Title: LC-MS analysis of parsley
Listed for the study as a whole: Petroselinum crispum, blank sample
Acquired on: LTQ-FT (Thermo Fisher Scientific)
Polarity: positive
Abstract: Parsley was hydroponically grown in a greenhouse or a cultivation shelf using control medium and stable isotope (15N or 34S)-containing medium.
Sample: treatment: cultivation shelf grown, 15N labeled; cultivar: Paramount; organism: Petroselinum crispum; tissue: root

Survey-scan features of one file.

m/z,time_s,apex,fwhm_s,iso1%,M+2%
609.2395,3910,3.4e5,19,31,2
569.2445,3916,1.9e5,22,27,2
673.2920,3946,5.4e5,19,33,5
755.3232,3952,6.6e5,16,38,7
378.1657,3954,1.5e5,16,36,-
667.2398,3957,1.2e5,16,36,4
387.3155,3971,1.9e5,14,24,2
569.2446,3974,1.6e5,39,27,3
609.2393,3979,3.9e5,16,30,3
319.2975,3990,1.1e5,14,15,1
539.2340,3999,1.1e5,17,25,2
637.3055,4031,3.7e6,15,34,9
636.3126,4031,3.7e5,15,-,-
635.2949,4031,1.6e5,18,23,48
625.2843,4047,1.8e5,14,31,3
579.2332,4066,4.3e5,14,29,4
595.2290,4066,1.2e5,25,29,3
627.2222,4085,7.1e5,20,39,9
553.2483,4115,3.3e6,15,27,5
552.2543,4115,3.0e5,18,10,-
673.2937,4123,1.4e5,16,29,-
581.2498,4131,2.1e5,19,30,10
625.2706,4136,6.3e5,16,32,5
555.2651,4147,8.3e5,16,30,5
715.3032,4153,2.9e5,19,36,4
675.3111,4169,3.0e5,17,33,4
637.3063,4174,5.2e6,17,32,9
636.3136,4176,4.8e5,17,-,-
635.2963,4176,2.4e5,18,20,35
639.3188,4183,1.0e5,8,-,-
138.4401,4191,1.1e5,17,-,-
553.2491,4193,7.5e7,17,26,7
552.2552,4193,5.9e6,17,13,3
184.5318,4193,8.2e5,7,23,-
184.3091,4193,5.5e5,11,-,-
110.7330,4193,5.0e5,13,-,-
110.6527,4193,4.9e5,11,-,-
184.1987,4193,3.7e5,11,20,-
110.6128,4193,2.8e5,13,-,-
110.7728,4193,2.5e5,13,-,-
